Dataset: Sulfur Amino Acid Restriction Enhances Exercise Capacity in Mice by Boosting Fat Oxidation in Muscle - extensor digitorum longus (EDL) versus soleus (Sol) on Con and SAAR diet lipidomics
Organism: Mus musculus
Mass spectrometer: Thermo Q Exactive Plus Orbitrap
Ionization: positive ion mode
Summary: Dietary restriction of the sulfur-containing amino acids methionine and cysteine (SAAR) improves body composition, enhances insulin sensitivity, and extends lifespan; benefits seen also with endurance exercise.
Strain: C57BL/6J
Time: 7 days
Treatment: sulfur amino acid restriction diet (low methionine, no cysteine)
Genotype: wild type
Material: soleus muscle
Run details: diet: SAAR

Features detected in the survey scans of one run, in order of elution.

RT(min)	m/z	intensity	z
6.66	620.327	8.2e5	-
6.66	493.275	7.7e5	-
6.66	330.227	7.6e5	-
6.66	920.505	7.6e5	-
6.66	650.374	7.4e5	-
6.66	341.195	7.4e5	-
6.66	416.227	7.0e5	-
6.66	497.235	6.9e5	-
6.66	460.253	6.7e5	-
6.66	634.379	6.7e5	-
6.66	349.200	5.9e5	-
6.66	742.421	5.5e5	-
6.66	814.442	5.5e5	-
6.66	399.237	5.4e5	-
6.66	646.379	5.4e5	-
6.66	557.292	5.4e5	-
6.66	602.352	5.0e5	-
6.66	632.363	4.9e5	-
6.66	708.415	4.6e5	-
6.66	356.279	4.4e5	-
6.66	356.242	4.4e5	-
6.66	423.198	4.3e5	-
6.69	367.172	1.7e6	-
6.69	606.348	1.6e6	-
6.69	414.284	1.6e6	-
6.69	309.169	1.4e6	-
6.69	404.227	1.3e6	-
6.69	488.285	1.3e6	-
6.69	520.311	1.3e6	-
6.69	562.321	1.3e6	-
6.69	719.345	1.3e6	1
6.69	364.232	1.2e6	-
6.69	499.251	1.2e6	-
6.69	333.205	1.2e6	-
6.69	398.289	1.2e6	-
6.69	307.190	1.2e6	-
6.69	345.190	1.2e6	-
6.69	636.358	1.1e6	-
6.69	574.358	1.0e6	-
6.69	518.295	1.0e6	-
6.69	608.327	1.0e6	-
6.69	370.258	1.0e6	-
6.69	309.205	9.8e5	-
6.69	473.178	9.7e5	-
6.69	385.221	9.5e5	-
6.69	506.259	9.5e5	-
6.69	327.179	9.2e5	-
6.69	592.332	9.2e5	-
6.69	738.426	9.0e5	-
6.69	396.273	8.8e5	-
6.69	470.310	8.7e5	-
6.69	337.200	8.6e5	-
6.69	390.211	8.5e5	-
6.69	444.258	8.1e5	-
6.69	327.216	7.8e5	-
6.69	824.390	7.8e5	-
6.69	321.205	7.8e5	-
6.69	353.231	7.7e5	-
6.69	400.305	7.5e5	-
6.69	367.211	7.5e5	-
6.69	344.206	7.4e5	-
6.69	263.081	7.3e5	-
6.69	428.263	7.0e5	-
6.69	400.232	6.9e5	-
6.69	383.241	6.8e5	-
6.69	634.342	6.7e5	-
6.69	426.320	6.7e5	-
6.69	339.216	6.6e5	-
6.69	450.321	6.5e5	-
6.69	398.253	6.4e5	-
6.69	826.442	6.4e5	-
6.69	441.247	6.3e5	-
6.69	358.258	6.3e5	-
6.69	544.347	6.1e5	-
6.69	303.195	6.1e5	-
6.69	560.305	5.9e5	-
6.69	618.347	5.6e5	-
6.69	558.420	5.5e5	-
6.69	426.284	5.3e5	-
6.69	476.248	5.3e5	-
6.69	383.206	5.2e5	-
6.69	572.342	5.2e5	-
6.69	412.268	5.1e5	-
6.69	618.384	5.1e5	-
6.69	319.190	5.0e5	-
6.69	513.230	4.9e5	-
6.69	648.358	4.9e5	-
6.69	572.378	4.8e5	-
6.69	265.143	4.8e5	-
6.69	631.329	4.8e5	-
6.69	701.334	4.7e5	-
6.69	498.305	4.6e5	-
6.69	410.289	4.5e5	-
6.69	676.389	4.4e5	-
6.69	550.285	4.4e5	-
6.69	339.180	4.2e5	-
6.69	685.340	4.0e5	-
6.69	528.315	3.9e5	-
6.69	761.392	3.9e5	-
6.71	488.321	1.5e6	-
6.71	474.269	1.5e6	-
6.71	490.264	1.5e6	-
6.71	504.316	1.5e6	-
6.71	430.243	1.4e6	-
6.71	293.174	1.4e6	-
6.71	696.379	1.4e6	1
6.71	516.316	1.4e6	-
6.71	369.226	1.3e6	-
6.71	532.311	1.3e6	-
6.71	500.321	1.3e6	-
6.71	458.274	1.2e6	-
6.71	712.374	1.2e6	-
6.71	442.279	1.2e6	-
6.71	430.279	1.2e6	-
6.71	664.389	1.2e6	-
6.71	472.290	1.2e6	-
6.71	770.416	1.2e6	1
6.71	358.221	1.0e6	-
6.71	275.164	1.0e6	-
6.71	534.290	1.0e6	-
6.71	372.274	1.0e6	-
6.71	351.216	9.9e5	-
6.71	311.221	9.8e5	-
6.71	486.305	9.7e5	-
6.71	629.313	9.2e5	-
6.71	571.272	9.2e5	-
6.71	293.210	9.1e5	-
6.71	668.384	9.1e5	-
6.71	251.200	8.8e5	-
6.71	304.211	8.7e5	-
6.71	678.368	8.6e5	-
6.71	844.453	8.4e5	1
6.71	412.305	8.4e5	-
6.71	587.267	7.6e5	-
6.71	768.400	7.5e5	-
6.71	555.277	7.5e5	-
6.71	460.326	7.4e5	-
6.71	401.216	7.3e5	-
6.71	440.300	7.2e5	-
6.71	604.332	7.0e5	-
6.71	446.238	6.8e5	-
6.71	438.320	6.7e5	-
6.71	365.231	6.7e5	-
6.71	662.374	6.5e5	-
6.71	777.387	6.4e5	-
6.71	279.159	6.4e5	-
6.71	696.415	6.3e5	-
6.71	546.290	6.2e5	-
6.71	253.143	6.2e5	-
6.71	588.337	6.1e5	-
6.71	425.252	6.1e5	-
6.71	381.226	5.9e5	-
6.71	514.300	5.6e5	-
6.71	842.437	5.4e5	-
6.71	391.208	5.3e5	-
6.71	475.309	5.1e5	-
6.71	454.315	4.8e5	-
6.71	544.311	4.8e5	-
6.71	528.353	4.8e5	-
6.71	326.195	4.7e5	-
6.71	706.400	4.6e5	-
6.71	884.484	4.5e5	-
6.71	900.479	4.5e5	-
6.71	738.390	4.4e5	-
6.71	512.321	4.3e5	-
6.73	462.269	1.6e6	-
6.73	442.315	1.4e6	1
6.73	645.308	1.3e6	-
6.73	374.217	1.3e6	-
6.73	446.310	1.2e6	-
6.73	416.300	1.2e6	-
6.73	711.282	1.2e6	-
6.73	514.337	1.1e6	-
6.73	486.342	9.8e5	-
6.73	456.294	9.2e5	-
6.73	530.332	9.2e5	-
6.73	752.405	8.6e5	1
6.73	430.315	8.5e5	-
6.73	516.352	8.3e5	-
6.73	291.195	7.9e5	-
6.73	740.405	7.6e5	-
6.73	329.174	7.0e5	-
6.73	616.462	6.6e5	-
6.73	613.318	5.9e5	-
6.73	830.473	5.8e5	-
6.73	918.489	5.0e5	-
6.73	384.237	4.9e5	-
6.73	481.240	4.7e5	-
6.73	297.184	4.5e5	-
6.73	690.405	3.7e5	-
6.76	251.127	9.3e5	-
6.76	456.331	9.0e5	-
6.76	468.331	8.1e5	-
6.76	562.358	7.9e5	-
6.76	632.400	7.4e5	-
6.76	724.410	6.2e5	-
6.76	542.368	5.8e5	-
6.76	698.359	5.4e5	-
6.76	470.347	5.4e5	-
6.76	530.368	4.8e5	-
6.76	305.174	4.6e5	-
6.78	325.237	1.2e6	-
6.78	279.195	9.1e5	-
6.78	316.248	8.1e5	-
6.78	652.389	8.0e5	-
6.78	756.400	7.6e5	-
6.78	624.322	6.8e5	-
6.78	706.436	6.2e5	-
6.78	736.411	6.0e5	-
6.78	796.468	5.6e5	-
6.78	289.179	5.6e5	-
6.78	692.384	5.3e5	-
6.78	398.326	5.1e5	-
6.78	722.395	5.1e5	-
6.78	886.500	4.9e5	-
6.78	512.358	4.6e5	-
6.78	331.153	4.2e5	-
6.78	692.421	3.7e5	-
6.78	681.388	3.7e5	-
6.78	505.320	3.5e5	-
6.78	669.388	3.2e5	-
6.80	313.237	1.6e6	-
6.80	682.363	9.8e5	-
6.80	551.325	9.1e5	-
6.80	412.341	7.8e5	-
6.80	812.463	6.3e5	-
6.80	418.222	5.8e5	-
6.80	810.447	5.5e5	-
6.80	750.426	4.4e5	-
6.80	384.310	4.3e5	-
6.80	780.473	4.1e5	-
6.80	976.531	3.9e5	-
6.83	323.221	1.6e6	-
6.83	320.206	1.3e6	-
6.83	694.363	7.1e5	-
6.83	902.495	6.9e5	1
6.83	801.369	4.2e5	2
6.83	463.309	3.7e5	-
6.83	710.432	3.7e5	-
6.83	780.437	3.6e5	-
6.83	526.373	3.4e5	-
6.85	754.421	1.2e6	-
6.85	722.431	9.8e5	1
6.85	666.369	9.0e5	-
6.85	546.363	7.2e5	-
6.85	333.166	7.1e5	-
6.85	255.122	6.4e5	-
6.85	844.387	5.7e5	-
6.85	720.415	5.0e5	-
6.85	686.395	4.1e5	-
6.85	726.427	3.9e5	-
6.85	441.224	3.8e5	-
6.87	458.310	1.5e6	1
6.87	265.216	1.4e6	-
6.87	648.395	1.3e6	-
6.87	267.195	1.0e6	-
6.87	484.326	8.3e5	-
6.87	558.363	8.1e5	-
6.87	887.405	5.1e5	2
6.87	739.430	3.5e5	-
6.87	623.383	3.4e5	-
6.90	272.128	1.1e6	-
6.90	828.458	9.4e5	-
6.90	674.504	6.8e5	-
6.90	930.425	4.2e5	-
6.90	616.405	3.8e5	-
6.90	812.428	2.8e5	-
6.90	960.537	2.8e5	-
6.92	361.200	4.5e5	-
6.94	311.200	8.1e5	-
6.94	283.226	5.1e5	-
6.94	854.474	3.5e5	-
6.94	736.447	3.1e5	-
6.94	533.351	3.0e5	-
6.94	326.196	2.9e5	-
6.94	266.219	2.5e5	-
6.97	335.221	1.1e6	-
6.97	269.174	4.4e5	-
6.97	649.399	4.3e5	-
6.97	574.394	3.6e5	-
6.97	454.352	3.6e5	-
6.97	568.322	3.6e5	-
6.97	778.458	3.2e5	-
6.97	762.463	2.5e5	-
6.97	882.469	2.2e5	-
6.97	548.379	2.1e5	-
6.99	478.280	5.4e5	-
6.99	489.224	5.2e5	-
6.99	556.384	3.5e5	-
6.99	378.248	3.3e5	-
6.99	944.506	3.2e5	-
6.99	381.263	3.1e5	-
6.99	482.384	2.9e5	-
6.99	836.500	2.7e5	-
6.99	766.458	2.7e5	-
6.99	852.495	2.6e5	-
6.99	439.268	2.5e5	-
6.99	942.527	2.4e5	-
7.01	500.358	5.5e5	-
7.01	474.342	5.2e5	-
7.01	367.247	4.5e5	-
7.01	544.384	3.9e5	-
7.01	419.283	3.2e5	-
7.01	441.209	2.4e5	-
7.04	277.216	9.0e5	-
7.04	383.278	7.3e5	-
7.04	456.368	4.9e5	-
7.04	351.252	4.1e5	-
7.04	755.425	3.9e5	-
7.04	388.305	3.8e5	-
7.04	870.469	3.6e5	-
7.04	355.247	3.4e5	-
7.04	706.829	3.0e5	-
7.04	480.316	2.4e5	-
7.06	320.206	1.5e6	-
7.06	732.546	1.1e6	1
7.06	458.180	9.9e5	1
7.06	792.364	4.8e5	2
7.06	304.284	4.5e5	-
7.06	749.346	3.5e5	2
7.06	363.156	3.4e5	-
7.06	415.211	2.9e5	-
7.06	441.154	2.7e5	-
7.06	540.389	2.3e5	-
7.06	570.400	2.2e5	-
7.08	375.206	1.4e6	-
7.08	389.185	1.0e6	-
7.08	835.382	5.5e5	-
7.08	259.133	4.2e5	-
7.08	369.263	3.6e5	-
7.08	570.348	3.2e5	-
7.08	430.258	2.9e5	-
7.08	764.479	2.7e5	-
7.08	451.274	2.3e5	-
7.08	575.362	2.2e5	-
7.11	271.205	1.5e6	-
7.11	253.195	5.7e5	-
7.11	878.400	3.7e5	-
7.11	341.195	2.3e5	-
7.13	271.169	9.8e5	-
7.13	394.294	5.0e5	-
7.13	292.235	3.6e5	-
7.13	267.122	3.5e5	-
7.13	281.137	2.3e5	-
7.13	394.177	2.2e5	-
7.13	419.242	2.2e5	-
7.15	317.324	1.3e6	-
7.15	315.135	1.1e6	1
7.15	281.174	8.5e5	-
7.15	259.169	6.5e5	-
7.15	570.378	4.5e5	-
7.15	497.235	3.5e5	-
7.15	613.420	2.8e5	-
7.15	921.419	2.8e5	-
7.15	429.180	2.7e5	-
7.15	465.246	2.5e5	-
7.15	628.095	2.3e5	-
7.18	298.346	1.1e6	-
7.18	790.587	9.7e5	1
7.18	396.346	7.3e5	-
7.18	261.221	7.0e5	-
7.18	342.299	5.8e5	-
7.18	370.331	5.8e5	-
7.18	867.087	4.1e5	-
7.18	381.164	4.1e5	-
7.18	888.598	3.5e5	2
7.18	910.611	3.3e5	2
7.18	817.418	2.4e5	-
7.18	955.139	1.8e5	-
7.20	267.174	1.3e6	1
7.20	343.190	1.2e6	-
7.20	279.191	8.9e5	-
7.20	277.034	4.4e5	-
7.20	496.311	3.8e5	-
7.20	598.744	2.6e5	-
7.22	287.164	1.5e6	1
7.22	285.184	1.5e6	1
7.22	363.206	6.7e5	-
7.22	272.294	4.8e5	-
7.22	384.346	4.0e5	-
7.22	844.572	3.4e5	2
7.22	395.279	2.4e5	-
7.22	401.216	2.2e5	-
7.25	283.168	1.2e6	-
7.25	281.210	8.2e5	-
7.25	365.268	5.4e5	-
7.25	259.205	4.2e5	-
7.25	341.268	4.1e5	-
7.25	822.559	3.5e5	2
7.25	800.546	3.3e5	2
7.25	866.585	3.1e5	-
7.25	886.463	2.9e5	-
7.25	302.268	2.9e5	-
7.25	361.190	2.7e5	-
7.25	488.234	2.3e5	-
7.25	692.421	2.1e5	-
7.25	377.193	2.1e5	-
7.27	484.254	1.2e6	1
7.27	414.321	1.1e6	1
7.27	332.243	4.2e5	-
